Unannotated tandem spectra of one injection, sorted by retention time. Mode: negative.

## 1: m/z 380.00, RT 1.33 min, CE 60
peak 145.89 100
peak 115.27 97
peak 144.87 82
peak 146.87 80
peak 93.37 77
peak 77.16 72
peak 105.66 72
peak 115.29 69
peak 115.25 68
peak 101.30 66
peak 145.86 56
peak 77.15 53
peak 93.36 53
peak 145.91 50

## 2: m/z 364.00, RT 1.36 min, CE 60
peak 105.66 100
peak 115.28 98
peak 145.89 96
peak 115.25 81
peak 145.93 78
peak 115.29 70
peak 93.37 70
peak 164.93 70
peak 77.18 64
peak 93.39 64
peak 66.05 62
peak 86.32 58
peak 77.17 57
peak 105.68 56

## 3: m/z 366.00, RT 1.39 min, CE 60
peak 145.89 100
peak 115.29 97
peak 93.37 81
peak 77.18 71
peak 105.66 71
peak 77.16 68
peak 101.31 67
peak 66.05 62
peak 162.84 53
peak 190.55 49
peak 100.00 47
peak 105.65 46
peak 108.03 41
peak 106.07 38

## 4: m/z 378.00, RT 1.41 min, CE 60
peak 115.27 100
peak 144.87 100
peak 145.89 96
peak 105.66 74
peak 93.37 72
peak 373.48 71
peak 115.25 61
peak 146.87 61
peak 101.30 59
peak 77.16 57
peak 66.05 53
peak 174.96 50
peak 96.88 48
peak 100.00 44

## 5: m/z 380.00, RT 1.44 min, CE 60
peak 144.87 100
peak 115.26 97
peak 146.87 92
peak 115.28 89
peak 145.87 88
peak 311.14 81
peak 66.05 77
peak 105.65 75
peak 101.29 73
peak 108.03 66
peak 77.15 62
peak 93.36 61
peak 145.89 60
peak 174.96 55

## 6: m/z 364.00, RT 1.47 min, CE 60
peak 145.88 100
peak 115.26 99
peak 105.66 94
peak 164.93 89
peak 93.36 77
peak 77.17 71
peak 115.28 69
peak 160.84 66
peak 93.37 63
peak 66.05 61
peak 100.00 58
peak 145.86 57
peak 101.33 56

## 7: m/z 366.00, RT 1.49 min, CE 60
peak 145.88 100
peak 115.27 90
peak 160.84 88
peak 162.84 82
peak 105.66 79
peak 115.28 69
peak 66.05 64
peak 307.12 59
peak 93.36 58
peak 96.88 58
peak 77.17 57
peak 100.00 56
peak 101.30 54
peak 108.03 47

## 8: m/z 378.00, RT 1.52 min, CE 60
peak 311.14 100
peak 145.88 98
peak 115.27 94
peak 144.87 84
peak 105.66 82
peak 115.29 76
peak 174.96 76
peak 93.37 65
peak 77.18 58
peak 77.17 55
peak 115.25 55
peak 100.00 55
peak 373.48 54
peak 93.38 54

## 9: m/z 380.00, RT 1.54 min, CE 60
peak 145.89 100
peak 115.27 90
peak 146.87 79
peak 105.66 78
peak 311.14 73
peak 174.96 72
peak 77.17 70
peak 144.87 69
peak 115.29 63
peak 373.48 61
peak 93.37 59
peak 66.05 56
peak 101.32 52
peak 93.38 47

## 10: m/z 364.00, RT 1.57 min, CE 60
peak 145.90 100
peak 115.27 98
peak 93.38 70
peak 101.31 65
peak 164.93 62
peak 105.66 59
peak 77.18 58
peak 101.34 55
peak 160.84 54
peak 66.05 48
peak 190.56 45
peak 100.00 45
peak 108.03 39
peak 162.84 33

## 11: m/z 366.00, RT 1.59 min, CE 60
peak 115.27 100
peak 105.66 95
peak 145.89 90
peak 162.84 85
peak 160.84 82
peak 77.17 80
peak 93.37 79
peak 115.29 78
peak 115.25 67
peak 101.30 64
peak 145.92 62
peak 66.05 58
peak 307.12 56
peak 101.33 55

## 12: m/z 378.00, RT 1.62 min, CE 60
peak 115.27 100
peak 145.89 97
peak 174.96 88
peak 105.66 73
peak 115.29 73
peak 144.87 65
peak 93.36 60
peak 100.00 58
peak 93.38 58
peak 145.91 57
peak 77.17 55
peak 145.86 54
peak 373.47 52
peak 66.05 52

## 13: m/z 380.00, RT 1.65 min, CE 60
peak 174.96 100
peak 145.88 74
peak 115.26 74
peak 146.87 71
peak 115.28 65
peak 105.65 65
peak 144.87 63
peak 77.17 58
peak 93.36 54
peak 93.37 54
peak 66.05 52
peak 145.91 52
peak 101.33 52
peak 373.45 49

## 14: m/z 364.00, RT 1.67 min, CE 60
peak 164.93 100
peak 145.88 99
peak 115.26 96
peak 105.65 84
peak 115.28 73
peak 160.84 68
peak 115.24 67
peak 101.30 67
peak 93.36 62
peak 77.17 54
peak 100.00 51
peak 66.05 47
peak 190.53 47
peak 166.92 46

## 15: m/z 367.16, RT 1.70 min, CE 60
peak 367.16 100
peak 160.84 73
peak 115.25 71
peak 145.86 64
peak 162.84 63
peak 115.28 57
peak 93.37 52
peak 93.36 52
peak 77.17 51
peak 105.65 51
peak 66.05 43
peak 77.15 43
peak 101.30 40
peak 100.00 40

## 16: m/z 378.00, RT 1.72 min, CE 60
peak 174.96 100
peak 115.26 70
peak 145.88 66
peak 105.65 60
peak 115.26 58
peak 77.16 56
peak 93.36 56
peak 144.87 49
peak 145.87 46
peak 115.28 43
peak 66.05 43
peak 145.87 42
peak 100.00 41
peak 105.65 41

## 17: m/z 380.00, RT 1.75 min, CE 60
peak 174.96 100
peak 145.87 93
peak 115.26 88
peak 93.36 69
peak 101.29 67
peak 115.23 62
peak 145.90 61
peak 105.65 60
peak 77.15 58
peak 115.27 57
peak 77.14 54
peak 101.32 53
peak 373.43 51
peak 145.84 51

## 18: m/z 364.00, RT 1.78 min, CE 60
peak 145.88 100
peak 164.93 99
peak 105.66 88
peak 160.84 87
peak 115.26 86
peak 115.24 63
peak 93.37 63
peak 77.16 57
peak 101.30 51
peak 66.05 48
peak 162.84 42
peak 96.88 42
peak 100.00 41
peak 106.68 37

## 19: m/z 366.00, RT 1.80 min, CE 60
peak 162.84 100
peak 115.27 81
peak 145.88 75
peak 105.65 67
peak 160.84 66
peak 115.28 58
peak 93.36 57
peak 66.05 49
peak 105.65 49
peak 77.17 48
peak 100.00 47
peak 115.25 46
peak 166.92 45
peak 115.24 43

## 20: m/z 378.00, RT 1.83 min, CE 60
peak 174.96 100
peak 115.27 53
peak 376.25 49
peak 145.88 45
peak 93.37 45
peak 115.26 43
peak 105.66 36
peak 145.88 35
peak 77.16 33
peak 93.36 32
peak 105.65 32
peak 77.17 32
peak 77.16 30
peak 105.65 30

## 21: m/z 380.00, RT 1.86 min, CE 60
peak 174.96 100
peak 115.26 74
peak 145.87 72
peak 105.65 68
peak 115.28 56
peak 93.36 52
peak 77.16 48
peak 77.17 47
peak 373.44 42
peak 145.91 42
peak 93.38 39
peak 101.33 37
peak 101.29 34
peak 86.31 34

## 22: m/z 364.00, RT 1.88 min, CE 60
peak 164.93 100
peak 145.88 95
peak 160.84 95
peak 115.26 94
peak 105.65 84
peak 93.36 72
peak 115.28 65
peak 93.37 59
peak 145.90 58
peak 115.23 57
peak 77.17 56
peak 77.16 55
peak 101.30 48
peak 190.53 48

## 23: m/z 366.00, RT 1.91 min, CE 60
peak 160.84 100
peak 145.88 93
peak 162.84 90
peak 115.27 88
peak 105.66 80
peak 93.37 78
peak 77.16 75
peak 66.05 74
peak 115.25 62
peak 101.31 57
peak 97.44 53
peak 100.00 53
peak 307.12 52

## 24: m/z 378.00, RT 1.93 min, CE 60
peak 174.96 100
peak 115.27 74
peak 145.89 67
peak 376.25 63
peak 93.37 59
peak 105.66 54
peak 77.17 48
peak 115.29 39
peak 115.25 34
peak 66.05 34
peak 101.30 34
peak 373.48 33
peak 77.16 32
peak 93.36 32

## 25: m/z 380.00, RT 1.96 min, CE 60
peak 174.96 100
peak 145.89 44
peak 115.27 44
peak 105.66 44
peak 101.30 35
peak 93.37 34
peak 373.48 33
peak 66.05 32
peak 100.00 31
peak 115.25 30
peak 77.17 27
peak 146.87 27
peak 144.87 23
peak 106.07 22

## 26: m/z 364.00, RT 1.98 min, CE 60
peak 145.89 100
peak 105.66 89
peak 115.27 87
peak 164.93 86
peak 115.29 78
peak 160.84 77
peak 93.37 64
peak 115.25 61
peak 77.17 60
peak 93.39 58
peak 145.92 57
peak 77.18 55
peak 66.05 52
peak 101.31 51

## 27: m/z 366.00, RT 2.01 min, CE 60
peak 162.84 100
peak 115.27 95
peak 160.84 95
peak 105.66 92
peak 145.89 90
peak 93.38 75
peak 115.29 74
peak 77.17 57
peak 108.03 50
peak 86.32 48
peak 190.55 47
peak 66.05 44
peak 100.00 44
peak 166.92 43

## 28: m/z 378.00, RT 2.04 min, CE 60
peak 174.96 100
peak 376.25 85
peak 115.27 66
peak 145.89 66
peak 105.66 59
peak 93.37 48
peak 77.17 43
peak 115.25 43
peak 115.29 41
peak 373.49 35
peak 77.16 34
peak 145.86 33
peak 77.18 33
peak 145.92 32

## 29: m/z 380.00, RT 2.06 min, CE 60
peak 174.96 100
peak 115.28 48
peak 145.90 48
peak 105.66 44
peak 93.37 38
peak 115.30 34
peak 66.05 32
peak 77.17 32
peak 101.35 30
peak 145.87 28
peak 373.49 27
peak 190.56 26
peak 100.00 25
peak 146.87 23

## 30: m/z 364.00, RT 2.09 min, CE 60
peak 160.84 100
peak 115.27 87
peak 145.89 86
peak 164.93 79
peak 105.66 74
peak 115.25 63
peak 115.29 62
peak 93.37 59
peak 77.16 53
peak 145.91 51
peak 101.31 50
peak 66.05 49
peak 93.36 48
peak 145.86 47

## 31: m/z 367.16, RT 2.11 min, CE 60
peak 367.16 100
peak 115.27 26
peak 105.66 26
peak 162.84 24
peak 145.90 23
peak 160.84 22
peak 115.29 19
peak 93.37 18
peak 115.25 18
peak 77.17 16
peak 77.16 16
peak 93.38 16
peak 101.31 15
peak 93.36 15

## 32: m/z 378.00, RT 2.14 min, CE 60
peak 376.25 100
peak 174.96 96
peak 145.89 51
peak 115.27 50
peak 105.66 48
peak 220.04 35
peak 77.17 33
peak 115.29 33
peak 93.37 32
peak 77.18 31
peak 168.99 29
peak 115.25 28
peak 145.92 28
peak 77.15 27

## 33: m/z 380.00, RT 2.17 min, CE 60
peak 174.96 100
peak 145.89 44
peak 105.66 42
peak 115.27 40
peak 115.29 36
peak 93.38 29
peak 77.18 28
peak 373.48 28
peak 93.37 27
peak 145.92 26
peak 66.05 26
peak 115.25 25
peak 100.00 22
peak 108.03 21

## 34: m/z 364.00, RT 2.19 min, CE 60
peak 164.93 100
peak 105.66 77
peak 160.84 71
peak 145.89 67
peak 115.27 60
peak 115.29 50
peak 93.37 48
peak 145.92 45
peak 105.64 43
peak 77.17 42
peak 115.25 42
peak 77.15 42
peak 77.17 41
peak 77.16 41

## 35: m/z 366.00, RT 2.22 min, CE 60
peak 162.84 100
peak 145.88 86
peak 160.84 85
peak 115.27 81
peak 105.66 76
peak 115.29 76
peak 145.91 63
peak 93.38 62
peak 93.37 58
peak 77.16 53
peak 166.92 50
peak 101.31 49
peak 190.54 45
peak 66.05 43

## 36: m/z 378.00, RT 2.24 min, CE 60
peak 376.25 100
peak 174.96 62
peak 145.89 31
peak 115.27 27
peak 105.66 24
peak 115.29 23
peak 168.99 20
peak 373.48 18
peak 145.92 18
peak 101.30 18
peak 77.15 17
peak 66.05 17
peak 93.38 17
peak 108.03 15

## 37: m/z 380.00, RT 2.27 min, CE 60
peak 174.96 100
peak 145.89 47
peak 115.27 43
peak 105.66 42
peak 93.37 33
peak 77.18 32
peak 101.30 30
peak 373.47 25
peak 66.05 20
peak 100.00 19
peak 190.55 19

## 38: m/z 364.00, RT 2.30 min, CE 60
peak 164.93 100
peak 160.84 87
peak 145.90 82
peak 105.66 81
peak 115.27 77
peak 115.29 64
peak 93.37 57
peak 77.18 55
peak 115.25 51
peak 145.87 51
peak 145.92 50
peak 77.17 49
peak 93.39 46
peak 101.34 43

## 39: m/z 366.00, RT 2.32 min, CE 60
peak 160.84 100
peak 162.84 99
peak 105.66 83
peak 145.90 76
peak 115.27 67
peak 145.87 54
peak 93.37 53
peak 77.18 52
peak 66.05 48
peak 190.56 40
peak 108.03 39
peak 97.44 37
peak 100.00 36
peak 101.31 36

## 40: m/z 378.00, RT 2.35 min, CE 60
peak 376.25 100
peak 174.96 58
peak 115.28 22
peak 145.90 21
peak 376.00 18
peak 168.99 17
peak 105.66 17
peak 101.32 15
peak 115.27 14
peak 77.17 14
peak 77.18 14
peak 93.37 14
peak 115.30 14
peak 115.29 13

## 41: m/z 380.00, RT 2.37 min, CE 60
peak 174.96 100
peak 145.89 30
peak 115.27 28
peak 105.66 27
peak 115.29 26
peak 93.38 21
peak 77.17 20
peak 373.48 20
peak 66.05 18
peak 108.03 18
peak 100.00 16
peak 101.30 16
peak 96.88 15

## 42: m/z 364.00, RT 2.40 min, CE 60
peak 164.93 100
peak 160.84 90
peak 145.89 73
peak 115.27 72
peak 105.66 63
peak 115.29 59
peak 166.92 53
peak 77.16 50
peak 115.25 48
peak 101.30 47
peak 66.05 46
peak 93.38 45
peak 307.12 43
peak 100.00 41

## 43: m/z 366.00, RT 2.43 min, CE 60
peak 162.84 100
peak 160.84 90
peak 145.89 88
peak 115.27 82
peak 105.66 72
peak 115.29 63
peak 115.25 56
peak 93.37 54
peak 145.91 54
peak 77.17 51
peak 93.38 48
peak 145.86 48
peak 66.05 46
peak 101.30 45

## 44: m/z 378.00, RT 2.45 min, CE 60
peak 376.25 100
peak 174.96 49
peak 105.66 18
peak 341.10 18
peak 115.27 17
peak 145.89 17
peak 115.29 15
peak 168.99 13
peak 93.37 13
peak 145.92 13
peak 145.86 11
peak 77.18 11
peak 115.25 11
peak 93.39 11

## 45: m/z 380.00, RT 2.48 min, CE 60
peak 174.96 100
peak 115.28 33
peak 145.90 32
peak 105.66 30
peak 93.38 24
peak 115.30 22
peak 115.26 21
peak 100.00 20
peak 77.17 20
peak 373.50 19
peak 108.03 17
peak 66.05 17
peak 97.44 16
peak 106.07 14

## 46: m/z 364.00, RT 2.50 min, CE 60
peak 115.28 100
peak 164.93 97
peak 145.90 93
peak 160.84 89
peak 105.66 79
peak 93.37 66
peak 77.17 65
peak 101.34 58
peak 101.31 54
peak 66.05 44
peak 190.56 39
peak 100.00 38
peak 166.92 33

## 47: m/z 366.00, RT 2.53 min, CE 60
peak 145.91 100
peak 115.29 98
peak 105.67 83
peak 93.38 77
peak 162.84 73
peak 160.84 71
peak 77.19 70
peak 101.36 55
peak 190.58 53
peak 86.33 45
peak 66.05 45
peak 100.00 39

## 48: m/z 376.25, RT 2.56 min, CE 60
peak 376.25 100
peak 174.96 33
peak 168.99 11
peak 145.91 10
peak 115.29 9
peak 93.38 7
peak 105.67 7
peak 77.17 7
peak 172.87 7
peak 101.32 6
peak 145.93 6
peak 77.18 6
peak 66.05 6
peak 373.53 6

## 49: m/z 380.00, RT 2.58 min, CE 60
peak 174.96 100
peak 115.28 33
peak 145.90 27
peak 105.67 26
peak 115.28 24
peak 93.38 23
peak 145.90 23
peak 77.17 21
peak 93.36 18
peak 373.51 18
peak 66.05 17
peak 101.31 17
peak 108.03 16
peak 100.00 13

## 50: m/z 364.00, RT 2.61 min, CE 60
peak 160.84 100
peak 164.93 100
peak 145.89 80
peak 105.66 73
peak 115.28 72
peak 166.92 52
peak 93.36 51
peak 66.05 45
peak 100.00 44
peak 77.18 41
peak 108.03 39
peak 77.16 39

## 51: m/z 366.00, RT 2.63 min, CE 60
peak 115.27 100
peak 145.90 98
peak 162.84 95
peak 160.84 91
peak 105.66 71
peak 93.37 69
peak 115.26 59
peak 115.30 58
peak 101.34 56
peak 77.17 55
peak 190.56 52
peak 100.00 49
peak 66.05 48
peak 96.92 44

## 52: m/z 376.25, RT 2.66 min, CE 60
peak 376.25 100
peak 174.96 19
peak 168.99 8
peak 105.66 8
peak 145.89 7
peak 376.00 7
peak 115.27 7
peak 115.28 7
peak 105.67 6
peak 145.90 6
peak 93.37 6
peak 145.88 6
peak 341.10 6
peak 373.48 6

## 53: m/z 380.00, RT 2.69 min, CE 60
peak 174.96 100
peak 115.28 37
peak 105.66 35
peak 145.90 32
peak 93.37 27
peak 77.17 26
peak 373.49 18
peak 101.34 18
peak 190.56 17
peak 66.05 17
peak 108.03 16
peak 96.88 15

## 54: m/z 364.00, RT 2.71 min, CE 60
peak 160.84 100
peak 145.89 87
peak 164.93 77
peak 115.27 71
peak 115.29 64
peak 158.98 59
peak 101.33 56
peak 105.66 56
peak 93.37 54
peak 145.92 50
peak 115.25 47
peak 77.17 45
peak 145.86 45
peak 108.03 42

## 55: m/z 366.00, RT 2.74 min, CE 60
peak 160.84 100
peak 115.27 89
peak 145.89 83
peak 105.66 81
peak 162.84 72
peak 115.29 64
peak 93.36 60
peak 96.96 60
peak 93.38 56
peak 77.18 54
peak 145.92 53
peak 77.17 51
peak 101.34 50
peak 77.16 49

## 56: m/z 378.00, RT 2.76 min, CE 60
peak 376.25 100
peak 174.96 20
peak 168.99 9
peak 145.88 8
peak 105.63 8
peak 115.26 7
peak 375.99 5
peak 93.36 5
peak 115.28 5
peak 145.85 5
peak 115.24 5
peak 115.26 4
peak 77.16 4
peak 66.05 4

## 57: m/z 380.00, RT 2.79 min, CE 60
peak 174.96 100
peak 115.26 38
peak 105.63 36
peak 145.88 33
peak 93.36 27
peak 77.16 22
peak 373.44 21
peak 66.05 17
peak 190.53 16
peak 101.33 16
peak 100.00 14

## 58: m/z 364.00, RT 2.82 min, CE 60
peak 164.93 100
peak 160.84 94
peak 115.27 74
peak 145.89 71
peak 93.37 62
peak 105.64 62
peak 77.16 54
peak 66.05 51
peak 115.25 50
peak 158.98 49
peak 101.35 44
peak 166.92 42
peak 100.00 41
peak 108.03 41

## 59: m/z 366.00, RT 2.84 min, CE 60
peak 145.88 100
peak 115.26 99
peak 105.63 88
peak 160.84 71
peak 93.37 64
peak 77.17 62
peak 96.96 60
peak 101.33 55
peak 162.84 52
peak 66.05 48
peak 190.54 43
peak 108.03 40
peak 100.00 34

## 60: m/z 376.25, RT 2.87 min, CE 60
peak 376.25 100
peak 174.96 15
peak 115.27 6
peak 168.99 6
peak 145.89 6
peak 105.63 6
peak 93.37 4
peak 115.25 4
peak 115.29 4
peak 93.38 4
peak 105.61 4
peak 77.17 4
peak 101.33 4
peak 77.16 4

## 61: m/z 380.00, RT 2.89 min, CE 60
peak 174.96 100
peak 115.27 37
peak 145.88 35
peak 105.63 32
peak 93.37 28
peak 77.17 24
peak 101.33 19
peak 77.15 19
peak 373.47 18
peak 66.05 17
peak 100.00 14
peak 108.03 14

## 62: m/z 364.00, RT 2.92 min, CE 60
peak 105.63 100
peak 145.89 96
peak 160.84 96
peak 164.93 95
peak 115.27 91
peak 93.37 63
peak 158.98 62
peak 115.24 60
peak 77.17 54
peak 66.05 54
peak 101.35 50
peak 101.32 49
peak 166.92 46
peak 96.88 42

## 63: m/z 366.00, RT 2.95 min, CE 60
peak 115.26 100
peak 145.87 99
peak 105.63 91
peak 77.16 70
peak 93.36 64
peak 96.96 60
peak 160.84 59
peak 101.32 58
peak 66.05 45
peak 100.00 39
peak 190.54 38
peak 108.03 32

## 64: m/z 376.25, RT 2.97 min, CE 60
peak 376.25 100
peak 174.96 11
peak 168.99 4
peak 145.88 4
peak 105.63 3
peak 115.26 3
peak 115.28 3
peak 77.17 3
peak 373.46 2
peak 93.37 2
peak 145.91 2
peak 100.00 2
peak 108.03 2
peak 66.05 2

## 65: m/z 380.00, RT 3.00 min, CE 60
peak 174.96 100
peak 145.88 33
peak 115.27 29
peak 105.63 27
peak 373.47 22
peak 115.29 19
peak 93.37 19
peak 66.05 17
peak 77.16 17
peak 145.91 17
peak 100.00 16
peak 190.54 14
peak 108.03 13
peak 106.07 12

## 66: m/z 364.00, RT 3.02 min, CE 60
peak 164.93 100
peak 115.26 97
peak 145.88 96
peak 105.63 93
peak 160.84 75
peak 158.98 69
peak 93.35 64
peak 77.16 61
peak 66.05 59
peak 101.32 55
peak 100.00 52
peak 307.12 47

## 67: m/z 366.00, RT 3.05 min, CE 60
peak 96.96 100
peak 115.26 58
peak 105.63 57
peak 145.88 55
peak 93.37 47
peak 77.17 38
peak 101.33 32
peak 115.25 32
peak 66.05 30
peak 93.35 30
peak 77.15 30
peak 307.12 28
peak 100.00 23

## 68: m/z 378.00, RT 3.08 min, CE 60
peak 376.25 100
peak 375.25 41

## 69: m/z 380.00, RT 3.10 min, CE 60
peak 174.96 100
peak 145.88 27
peak 115.26 25
peak 105.66 23
peak 93.36 19
peak 77.16 18
peak 373.46 18
peak 101.30 17
peak 66.05 14
peak 190.54 12
peak 100.00 12
peak 101.33 12

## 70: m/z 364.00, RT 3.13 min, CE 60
peak 115.27 100
peak 158.98 97
peak 145.88 96
peak 164.93 95
peak 160.84 90
peak 105.66 87
peak 115.29 80
peak 93.38 73
peak 93.36 71
peak 77.15 66
peak 115.25 65
peak 77.16 65
peak 307.12 64
peak 101.30 62

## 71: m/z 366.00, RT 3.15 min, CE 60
peak 115.27 100
peak 145.89 97
peak 105.66 85
peak 93.37 76
peak 115.29 61
peak 77.16 60
peak 115.22 46
peak 101.31 45
peak 145.86 44
peak 66.05 43
peak 100.00 40
peak 364.23 37
peak 108.03 36

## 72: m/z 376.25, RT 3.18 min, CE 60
peak 376.25 100
peak 145.89 2
peak 115.27 2
peak 105.66 2
peak 174.96 2
peak 93.36 2
peak 115.29 1
peak 115.25 1
peak 145.91 1
peak 77.16 1
peak 93.38 1
peak 373.47 1
peak 77.15 1
peak 77.17 1

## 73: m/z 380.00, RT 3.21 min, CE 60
peak 174.96 100
peak 105.65 19
peak 145.89 17
peak 115.26 17
peak 115.29 16
peak 66.05 14
peak 77.16 13
peak 93.37 13
peak 77.17 13
peak 100.00 12
peak 108.03 11
peak 277.14 10
peak 96.88 10

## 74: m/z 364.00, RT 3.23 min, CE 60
peak 105.66 100
peak 307.12 96
peak 115.27 90
peak 364.22 88
peak 160.84 86
peak 145.89 82
peak 164.93 77
peak 115.25 74
peak 166.92 68
peak 115.29 68
peak 115.28 66
peak 349.17 64
peak 158.98 62
peak 93.36 62

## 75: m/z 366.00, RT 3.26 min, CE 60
peak 160.84 100
peak 307.12 89
peak 105.66 77
peak 145.89 77
peak 364.23 74
peak 162.84 67
peak 145.90 66
peak 115.28 65
peak 115.28 63
peak 115.27 62
peak 145.91 58
peak 105.67 57
peak 115.25 53
peak 78.96 53

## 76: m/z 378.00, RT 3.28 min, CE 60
peak 376.25 100
peak 174.96 63
peak 168.99 38
peak 376.00 25
peak 105.67 18
peak 115.29 18
peak 145.90 17
peak 115.27 14
peak 93.38 13
peak 172.87 12
peak 115.31 12
peak 93.39 12
peak 77.17 12
peak 77.16 11

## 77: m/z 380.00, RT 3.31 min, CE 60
peak 174.96 100
peak 115.28 44
peak 145.90 39
peak 105.67 35
peak 93.38 33
peak 77.17 30
peak 115.30 25
peak 277.14 24
peak 115.26 24
peak 77.18 23
peak 101.32 22
peak 77.16 21
peak 145.93 21
peak 93.39 20

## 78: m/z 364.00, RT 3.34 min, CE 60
peak 364.22 100
peak 160.84 97
peak 164.93 96
peak 115.28 81
peak 307.12 75
peak 145.91 73
peak 105.67 66
peak 158.98 65
peak 115.28 62
peak 145.90 56
peak 93.38 56
peak 93.38 56
peak 115.26 54
peak 77.17 53

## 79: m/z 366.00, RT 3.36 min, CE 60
peak 364.22 100
peak 145.91 77
peak 115.28 75
peak 160.84 74
peak 162.84 64
peak 105.67 59
peak 115.26 58
peak 115.30 53
peak 93.38 51
peak 101.32 51
peak 78.96 48
peak 77.16 47
peak 307.12 47
peak 93.36 47

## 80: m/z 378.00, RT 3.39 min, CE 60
peak 174.96 100
peak 168.99 61
peak 376.25 52
peak 376.00 51
peak 311.07 35
peak 115.28 34
peak 145.90 30
peak 93.37 27
peak 105.66 26
peak 253.11 22
peak 77.17 22
peak 277.14 22
peak 115.26 21
peak 145.89 21

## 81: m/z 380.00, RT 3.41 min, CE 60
peak 174.96 100
peak 253.11 69
peak 311.07 57
peak 277.14 38
peak 145.89 38
peak 115.27 37
peak 93.37 31
peak 105.66 29
peak 221.08 28
peak 115.25 25
peak 373.48 25
peak 77.17 24
peak 115.29 23
peak 145.86 23

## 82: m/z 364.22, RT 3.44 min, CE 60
peak 364.22 100
peak 237.11 66
peak 269.12 54
peak 307.12 50
peak 222.16 42
peak 160.84 39
peak 115.27 34
peak 294.18 32
peak 78.96 32
peak 145.89 31
peak 349.17 30
peak 297.15 29
peak 105.66 28
peak 236.10 27

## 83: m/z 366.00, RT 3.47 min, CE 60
peak 364.22 100
peak 78.96 58
peak 145.90 52
peak 105.66 51
peak 115.28 49
peak 307.12 48
peak 160.84 42
peak 162.84 41
peak 93.38 39
peak 77.18 32
peak 115.26 32
peak 366.24 32
peak 349.17 31
peak 115.30 30

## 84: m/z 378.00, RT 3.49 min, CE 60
peak 174.96 100
peak 311.07 59
peak 168.99 53
peak 376.00 52
peak 277.14 42
peak 115.28 39
peak 145.90 39
peak 105.67 36
peak 376.25 34
peak 253.11 32
peak 115.30 26
peak 93.38 26
peak 115.27 24
peak 373.52 24

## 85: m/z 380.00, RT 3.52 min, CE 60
peak 174.96 100
peak 277.14 50
peak 145.90 30
peak 115.27 29
peak 105.66 29
peak 311.08 28
peak 253.11 26
peak 115.26 22
peak 93.37 21
peak 77.17 21
peak 115.29 20
peak 311.17 19
peak 373.50 18
peak 145.87 18

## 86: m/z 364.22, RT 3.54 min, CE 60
peak 364.22 100
peak 307.12 37
peak 78.96 31
peak 145.90 28
peak 115.27 26
peak 164.93 24
peak 160.84 24
peak 105.66 24
peak 115.25 22
peak 349.17 21
peak 92.93 20
peak 297.15 19
peak 115.30 18
peak 93.37 18

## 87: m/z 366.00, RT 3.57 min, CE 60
peak 364.22 100
peak 78.96 54
peak 307.12 53
peak 115.27 32
peak 160.84 32
peak 145.89 32
peak 162.84 31
peak 105.66 29
peak 366.24 28
peak 349.17 26
peak 297.15 24
peak 93.37 23
peak 77.17 22
peak 329.23 19

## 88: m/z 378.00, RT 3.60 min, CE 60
peak 174.96 100
peak 168.99 65
peak 376.00 60
peak 277.14 52
peak 145.89 28
peak 115.29 26
peak 311.17 25
peak 105.66 25
peak 115.27 23
peak 376.25 22
peak 93.38 19
peak 172.87 19
peak 145.91 19
peak 77.18 18

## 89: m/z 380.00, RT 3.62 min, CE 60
peak 174.96 100
peak 277.14 60
peak 115.27 29
peak 105.66 28
peak 145.89 26
peak 115.29 23
peak 93.37 22
peak 311.17 20
peak 321.13 19
peak 145.91 18
peak 93.38 18
peak 77.17 17
peak 77.16 17
peak 101.34 16

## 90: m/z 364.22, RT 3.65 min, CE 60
peak 364.22 100
peak 78.96 51
peak 307.12 39
peak 115.27 25
peak 145.89 24
peak 160.84 23
peak 115.29 21
peak 105.66 20
peak 349.17 19
peak 297.15 19
peak 93.36 18
peak 77.17 17
peak 115.25 16
peak 93.38 16

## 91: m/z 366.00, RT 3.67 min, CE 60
peak 364.22 100
peak 78.96 71
peak 307.12 53
peak 366.24 42
peak 349.17 26
peak 115.27 26
peak 297.15 25
peak 145.89 23
peak 160.84 23
peak 162.84 21
peak 105.66 18
peak 115.29 18
peak 77.16 17
peak 92.93 17

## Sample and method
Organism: Homo sapiens
Instrument: Thermo Scientific LTQ Orbitrap XL
Method: S1P LC-MS/MS
Clinical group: non-ARDS control
Material: serum
Run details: factor: Control
Title: A targeted metabolomics approach for sepsis-induced ARDS and its subphenotypes
Accession: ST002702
